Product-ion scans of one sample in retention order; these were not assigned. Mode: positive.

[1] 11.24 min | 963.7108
strong (>30%): 905.762 906.756 907.757 408.170
medium (5-30%): 961.710 905.613 294.275 905.829 549.482 960.672 661.428 464.228 960.213 390.165

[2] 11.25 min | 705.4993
strong (>30%): 579.360 705.501 453.218 580.363
medium (5-30%): 327.076 454.220 350.159 462.282 581.363 304.152 286.143 322.168
weak (<5%): 435.287 434.290

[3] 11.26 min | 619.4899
strong (>30%): 619.487 617.482
medium (5-30%): 561.056 433.299 364.364 561.513 505.511 505.365 558.497 337.329 315.172 394.411 599.628 507.362

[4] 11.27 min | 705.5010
strong (>30%): 579.359 705.500 453.221 580.361 327.079
medium (5-30%): 322.166 350.161 703.510 581.361 286.141 328.083
weak (<5%): 434.290 454.224

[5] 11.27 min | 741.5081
strong (>30%): 741.498
medium (5-30%): 739.564 739.489 331.283 585.029 738.623 425.374 521.244 626.439 185.076 738.500 195.000 633.420 408.312

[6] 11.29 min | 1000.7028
strong (>30%): 1000.706
medium (5-30%): 880.758 998.694 434.183 367.099 342.013 414.267 491.310 596.930 883.780 337.130 388.144 597.923 319.118

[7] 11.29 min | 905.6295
strong (>30%): 905.629 903.608
medium (5-30%): 430.088 429.088 359.030 602.629 415.034 342.024 355.062 376.140 222.093 299.085 313.128 902.719

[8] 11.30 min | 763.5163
strong (>30%): 705.498 579.360 706.503
medium (5-30%): 664.314 453.221 707.517 315.179 484.114 351.222 552.324 665.343 696.308 344.013 259.135

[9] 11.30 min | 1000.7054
strong (>30%): 1000.703 337.099 998.690
medium (5-30%): 434.179 685.442 663.438 344.185 880.789 686.007 939.648 670.950 460.989 289.109 341.291

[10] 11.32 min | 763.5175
strong (>30%): 705.501 664.314 579.354
medium (5-30%): 453.214 665.322 666.314 607.397 706.496 580.359 763.517 663.456 696.314 719.357 608.263

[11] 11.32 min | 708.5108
strong (>30%): 551.327 607.390 495.266 579.361 552.332
medium (5-30%): 608.386 663.450 453.220 705.506 580.358 664.454 496.267 439.198 553.327

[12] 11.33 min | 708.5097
strong (>30%): 607.389 551.327 495.268 552.334
medium (5-30%): 608.397 663.448 579.359 453.217 496.266 706.497 439.203 705.499 664.464 580.362

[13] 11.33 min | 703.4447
strong (>30%): 685.435 579.355 686.438
medium (5-30%): 453.219 580.367 495.274 607.386 551.334 701.407 369.256 327.079 687.443 663.457
weak (<5%): 356.070

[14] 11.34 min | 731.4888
strong (>30%): 728.487 686.444 687.437 727.485
medium (5-30%): 688.440 720.374 647.419 729.480 607.393 685.435 691.925 648.422 495.269 721.375

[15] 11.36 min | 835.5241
strong (>30%): 355.069 299.061 356.070
medium (5-30%): 685.431 301.058 281.052 357.071 239.093 429.091 173.080 225.040 341.021 285.008 300.070

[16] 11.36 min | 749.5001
strong (>30%): 551.328 495.272 705.503 552.330 608.391 685.435 607.392 663.452 496.272
medium (5-30%): 664.450 706.495 686.440 229.107 687.459

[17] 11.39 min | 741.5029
strong (>30%): 741.501
medium (5-30%): 685.430 686.434 495.270 738.500 739.272 307.204 608.401 603.525 291.222 617.323 738.784 323.189
weak (<5%): 585.401

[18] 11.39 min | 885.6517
strong (>30%): 885.651
weak (<5%): 383.250 226.143 868.091 220.150 649.467 179.128 199.963 219.127 222.124 309.272 521.350 218.103 321.219

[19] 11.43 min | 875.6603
strong (>30%): 875.661
medium (5-30%): 873.656 217.109 575.497 261.223 234.081 873.725 300.169 595.929 251.099 416.032 285.097 302.045 446.279

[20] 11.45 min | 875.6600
strong (>30%): 873.635 579.356 395.208 217.102 719.495 873.167 763.521 871.882 764.562 705.519 519.343 333.145 601.506 375.150

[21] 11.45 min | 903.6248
strong (>30%): 429.089 355.069 299.060 239.093
medium (5-30%): 359.024 903.617 221.090 415.033 356.071 430.085 225.048 418.994 901.641 604.542

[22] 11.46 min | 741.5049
strong (>30%): 741.505
weak (<5%): 328.231 430.338 615.370 242.136 572.251 737.606 685.427 737.553 737.002 459.347 737.485 327.133 427.296

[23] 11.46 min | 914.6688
strong (>30%): 914.662
medium (5-30%): 912.658 311.111 359.026 309.102 603.538 362.157 183.119 284.043 420.193 243.085 814.834 301.163
weak (<5%): 447.309

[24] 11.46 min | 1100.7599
strong (>30%): 1100.754
medium (5-30%): 391.148 450.191 1098.744 1095.770 432.210 359.017 511.257 439.180 732.864 1069.683 565.342
weak (<5%): 1097.839 673.384

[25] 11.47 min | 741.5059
strong (>30%): 741.504
weak (<5%): 259.242 615.395 387.277 631.454 329.222 328.237 660.477 685.418 478.301 618.615 394.288 630.436 619.394

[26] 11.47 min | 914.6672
strong (>30%): 914.660
medium (5-30%): 311.111 912.641 431.073 912.224 911.623
weak (<5%): 390.154 409.202 342.018 461.266 287.016 359.223 222.087 577.533

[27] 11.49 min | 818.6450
strong (>30%): 818.646
medium (5-30%): 706.521 662.536 705.512 550.411 814.572 708.521 815.727 464.262 707.550 816.415 252.091 663.529 299.069

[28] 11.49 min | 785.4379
strong (>30%): 727.479
medium (5-30%): 728.480 783.553 727.568 143.097 579.357 203.126 729.473 783.736 580.354 495.312 782.214 481.346 741.649

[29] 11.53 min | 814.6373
strong (>30%): 295.083 221.080 313.104 249.075 314.088 293.061 706.513 286.115 311.065 247.058 662.549 548.380 423.197
medium (5-30%): 285.095

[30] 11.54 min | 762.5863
strong (>30%): 762.589 705.501 579.361
medium (5-30%): 706.506 650.465 580.356 606.465 448.343 707.514 492.338 454.217 453.207 759.186
weak (<5%): 715.732

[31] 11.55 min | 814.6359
strong (>30%): 313.099 293.067 249.074 295.083 277.072 324.142 267.083 296.089 285.094 294.071 369.153 265.068 277.150 240.115

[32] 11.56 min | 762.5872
strong (>30%): 762.586 705.497 579.359 606.474
medium (5-30%): 706.496 494.354 453.227 650.464 492.327 607.469 189.123 505.330 520.334 327.095

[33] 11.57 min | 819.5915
strong (>30%): 819.593
medium (5-30%): 817.580
weak (<5%): 707.475 662.531 708.465 663.547 295.088 504.406 547.384 706.457 661.517 420.297 438.297 705.459

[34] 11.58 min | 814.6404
strong (>30%): 295.080 313.090 267.087 296.088 324.150
medium (5-30%): 249.082 293.065 331.101 351.145 705.461 223.093 323.148 221.083 197.072

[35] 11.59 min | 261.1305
strong (>30%): 261.131
medium (5-30%): 205.199 221.155 207.120 222.157 201.123 184.106

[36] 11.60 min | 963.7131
strong (>30%): 905.756 906.760
medium (5-30%): 907.770 963.720 623.491 476.191 560.340
weak (<5%): 408.188 305.140 217.161 219.067 390.151 182.126

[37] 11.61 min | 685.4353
strong (>30%): 685.429
medium (5-30%): 417.239 305.136 528.387 585.488 622.418 342.220 380.231 267.153 574.405 389.255 505.335 341.190 503.327

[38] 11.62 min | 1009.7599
strong (>30%): 406.181
medium (5-30%): 1005.687 407.189 370.170 1007.691 404.175 397.151 424.198 387.183 648.427 396.971 845.645 350.153 831.035

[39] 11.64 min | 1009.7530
strong (>30%): 406.182 1009.745 404.178
medium (5-30%): 879.743 880.733 1006.715 1006.906 424.200 299.060 1005.682 1006.668 945.672 425.198 550.496

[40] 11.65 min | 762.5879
strong (>30%): 762.589
medium (5-30%): 705.502 650.468 606.471 651.462 494.343 492.327 604.459 607.465 393.288 336.229 706.532 495.340
weak (<5%): 652.475

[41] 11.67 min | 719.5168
strong (>30%): 579.361 705.503 719.527 453.217 706.519
medium (5-30%): 580.361 593.378 562.487 716.555 259.260 495.271 581.353 429.277 523.469

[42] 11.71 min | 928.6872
strong (>30%): 928.685
medium (5-30%): 926.668 272.169 362.159 868.670 363.163 364.177
weak (<5%): 392.242 867.731 419.980 333.232 757.650 357.085 319.175

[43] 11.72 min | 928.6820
strong (>30%): 928.682
medium (5-30%): 926.666 869.676
weak (<5%): 868.640 574.310 380.170 577.408 373.099 224.062 357.069 843.610 362.159 848.791 318.168

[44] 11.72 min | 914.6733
strong (>30%): 914.665
medium (5-30%): 293.097 309.097 311.109 857.612 277.250 504.352 912.827 263.096 577.496 348.148 410.112 670.460 293.167

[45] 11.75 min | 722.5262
strong (>30%): 705.497 579.363 706.497 719.524 453.215 467.234
medium (5-30%): 707.505 720.551 594.385 213.143 580.362 419.252 593.379 173.101

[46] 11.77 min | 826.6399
strong (>30%): 267.085 285.094 283.077
medium (5-30%): 268.090 284.084 195.106 705.509 265.072 395.209 348.163 741.549 522.414 246.138 249.080

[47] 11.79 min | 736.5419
strong (>30%): 719.512 720.521 593.379
medium (5-30%): 721.520 579.375 594.373 453.217 595.366 719.609 674.626 733.471 329.245 580.370 721.133

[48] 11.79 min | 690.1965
strong (>30%): 361.025 357.069 362.024 344.015 300.062 239.095 225.043 360.025 343.016 432.087 241.094
medium (5-30%): 356.066 359.028 431.085

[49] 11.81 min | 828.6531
strong (>30%): 285.092 267.086
medium (5-30%): 286.099 221.080 239.099 257.108 309.271 376.183 307.087 205.047 300.095 325.088 741.429 773.649

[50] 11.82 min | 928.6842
strong (>30%): 928.684
medium (5-30%): 926.668 381.170 362.162 868.666
weak (<5%): 363.159 869.676 313.096 295.082 816.550 380.169 223.096 364.170 290.176

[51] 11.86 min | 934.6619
strong (>30%): 931.700 930.702 932.723 934.668 879.730
medium (5-30%): 873.643 880.739 331.231 869.681 208.147 509.321 255.185 869.628 307.251

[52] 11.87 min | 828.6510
strong (>30%): 267.083 285.097 249.074 265.075 283.080
medium (5-30%): 247.055 221.082 720.494 268.977 325.312 397.215 250.079 826.082 312.301

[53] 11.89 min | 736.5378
strong (>30%): 719.514 720.520 593.380
medium (5-30%): 721.509 467.228 594.370 580.357 454.224 579.357 732.584 327.081 453.215 328.088 582.331

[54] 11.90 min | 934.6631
strong (>30%): 934.661 932.692 931.643 931.715 930.697 879.737
medium (5-30%): 325.128 295.124 851.719 241.193 255.152 233.230 380.156 872.667

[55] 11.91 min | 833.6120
strong (>30%): 833.609 831.596
medium (5-30%): 285.098 267.087 249.077
weak (<5%): 721.493 334.127 268.086 771.585 397.224 773.608 661.473 414.254 367.273

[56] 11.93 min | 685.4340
strong (>30%): 685.431 341.018
medium (5-30%): 359.025 429.094 225.043 683.554 227.027 267.158 429.144 375.086 360.035 239.097 276.116 295.158

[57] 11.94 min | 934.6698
strong (>30%): 932.658 930.699 934.661 931.703 931.641 879.745 932.716 217.104 323.112
medium (5-30%): 874.638 929.694 375.277 219.129 932.786

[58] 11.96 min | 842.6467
strong (>30%): 842.646 840.627
medium (5-30%): 178.093 301.212 789.525 271.154 840.903 839.724 493.346 684.943 719.539 206.092 365.230 558.460

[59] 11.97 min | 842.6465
strong (>30%): 842.644
medium (5-30%): 840.633 728.493
weak (<5%): 367.214 785.609 279.079 616.409 293.134 351.214 234.081 661.483 323.193 618.392 206.096

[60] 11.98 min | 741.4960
strong (>30%): 741.498
medium (5-30%): 239.059
weak (<5%): 353.199 739.704 195.014 195.067 436.335 454.216 581.348 739.537 687.429 655.384 221.041 485.304

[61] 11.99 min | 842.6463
strong (>30%): 842.647
medium (5-30%): 840.630 730.520
weak (<5%): 337.149 728.512 219.166 369.229 351.213 324.233 292.158 391.277 719.528 729.501 593.377

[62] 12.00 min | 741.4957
strong (>30%): 741.495
medium (5-30%): 239.056 594.368 633.443
weak (<5%): 240.060 486.377 418.999 737.994 575.514 249.258 257.062 223.061 195.061 185.079

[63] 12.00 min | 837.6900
strong (>30%): 336.143 318.135 290.134 316.127 834.596
medium (5-30%): 246.145 834.641 279.085 334.124 291.138 247.158 217.104 835.709 308.143

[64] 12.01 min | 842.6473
strong (>30%): 842.645
medium (5-30%): 840.632
weak (<5%): 730.516 719.512 235.103 336.145 392.215 231.194 309.162 731.515 503.403 369.224 290.142 821.719

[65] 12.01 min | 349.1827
strong (>30%): 349.182
medium (5-30%): 290.183 222.105 289.120
weak (<5%): 347.197 347.169

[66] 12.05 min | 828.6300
strong (>30%): 828.634 391.284
medium (5-30%): 392.286 480.334 575.423 481.333
weak (<5%): 716.506 319.262 368.202 378.272 254.147 717.501 322.135 322.199

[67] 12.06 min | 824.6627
strong (>30%): 322.128 480.335 278.139 391.282
medium (5-30%): 575.427 350.195 498.336 610.469 611.466 368.213 279.148 304.116 276.118 649.513

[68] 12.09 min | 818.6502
strong (>30%): 818.655
medium (5-30%): 290.142 336.144 246.147 198.974 573.893 753.456 439.290 754.509 594.363 308.145 436.995 662.474 706.531

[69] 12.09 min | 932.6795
strong (>30%): 932.677
medium (5-30%): 404.279 928.688 929.702 931.113 930.682 244.177 929.737 269.264 282.279 782.917 302.840 209.135 886.263

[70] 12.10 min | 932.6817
strong (>30%): 932.674
medium (5-30%): 282.289 545.378 869.665 753.457 549.495 929.673 248.853 329.782 217.070 637.474 520.671 417.366 480.313

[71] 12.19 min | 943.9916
strong (>30%): 943.985
medium (5-30%): 682.637 562.546 790.959 905.680 551.499 614.011 911.413 738.916 380.961 394.988 550.489 569.055 581.012

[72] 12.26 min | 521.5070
strong (>30%): 386.476 424.483 433.479 214.915 480.487
medium (5-30%): 357.923 202.106 451.502 368.964 442.476 491.708 256.910 310.939 416.467

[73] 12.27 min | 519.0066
strong (>30%): 386.475 395.487 232.927 451.489 433.942 442.478 214.912 423.477 451.990 362.807 478.370
medium (5-30%): 454.927 507.993 328.295

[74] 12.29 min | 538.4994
strong (>30%): 441.052 395.475 507.498 381.790 330.209 342.282 422.750 435.247 175.989 232.928 522.211 178.989 496.691 214.914

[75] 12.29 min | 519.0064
strong (>30%): 424.478 395.485 404.493 386.469 451.494 433.479 333.068 347.807 339.979 404.782 395.982 509.903
medium (5-30%): 340.814 410.878

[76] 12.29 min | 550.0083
strong (>30%): 453.970 453.988 444.472 545.938 252.864 431.455 510.467 303.963 456.693 420.682 413.737 425.141 406.001 377.996

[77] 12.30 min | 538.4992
strong (>30%): 214.921 432.771 351.784 507.504 504.485 387.256 398.865 434.748 395.487 252.933 333.932 482.686 515.962 318.864

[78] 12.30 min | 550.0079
strong (>30%): 250.937 451.499 522.666 500.266 335.168 363.294 545.948 416.778 423.192 282.761 498.496 526.987 453.947 421.490

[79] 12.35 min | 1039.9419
strong (>30%): 1039.950 1021.938 977.948
medium (5-30%): 995.966 922.024 1019.939 1005.981 1022.931 792.547 530.746 299.067 1037.943 898.948 861.935

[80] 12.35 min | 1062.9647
strong (>30%): 1039.956 1021.949
medium (5-30%): 995.957 789.998 977.937 1057.936 884.558 978.957 978.000 1040.024 1041.953 870.756 492.798 1037.909

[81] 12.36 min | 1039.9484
strong (>30%): 1039.937 1021.934 977.948
medium (5-30%): 1023.963 995.970 1037.942 834.147 506.770 915.992 308.868 772.608 922.011 306.900 805.945

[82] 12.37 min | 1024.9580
strong (>30%): 1001.944 983.928 1003.933
medium (5-30%): 1011.938 1005.952 1002.963 984.004 1013.958 985.925 921.999 852.521 1024.966 324.913 985.966

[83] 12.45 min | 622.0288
strong (>30%): 541.694 471.308 478.161 359.306 397.757 463.196 266.930 308.022 540.002 540.031 423.781 479.269 443.744 374.898

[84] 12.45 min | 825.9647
strong (>30%): 825.964
medium (5-30%): 692.268 445.658 822.012 637.528 724.002 576.373 396.910 603.135 531.259 724.790 380.931 594.675 668.466

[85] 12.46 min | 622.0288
strong (>30%): 622.032
medium (5-30%): 477.984 540.005 415.986 284.191 314.851 495.143 350.026 440.849 350.898 354.013 260.921 397.014 496.734

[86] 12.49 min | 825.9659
strong (>30%): 825.967
medium (5-30%): 664.254 585.478 562.826 591.760 656.652 273.042 512.920 563.917 615.733 513.680 711.464 508.757 497.775

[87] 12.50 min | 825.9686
strong (>30%): 825.962
medium (5-30%): 822.016 466.843 535.685 444.766 633.738 518.679 368.928 536.549 587.719 556.748 640.672 578.672 650.162

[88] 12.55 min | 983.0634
strong (>30%): 922.019
medium (5-30%): 666.119 638.900 888.650 737.636 658.152 926.340 372.066 731.089 845.556 801.817 624.748 616.688 782.849

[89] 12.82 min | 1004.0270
strong (>30%): 943.991 944.992
medium (5-30%): 686.609 902.016 401.930 826.087 923.019 882.602 845.825 480.462 465.040 770.574 922.001 702.816

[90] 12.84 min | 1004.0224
strong (>30%): 943.990
medium (5-30%): 945.003 664.719 792.699 516.941 620.304 853.599 622.821 921.994 411.907 791.569 946.021 568.986 434.381

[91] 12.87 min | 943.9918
strong (>30%): 944.002
medium (5-30%): 677.982 499.004 627.046
weak (<5%): 480.476 906.918 551.216 656.750 922.012 663.155 723.062 873.043 902.025 824.066

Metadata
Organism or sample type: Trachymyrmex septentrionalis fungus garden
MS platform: maXis
Sample: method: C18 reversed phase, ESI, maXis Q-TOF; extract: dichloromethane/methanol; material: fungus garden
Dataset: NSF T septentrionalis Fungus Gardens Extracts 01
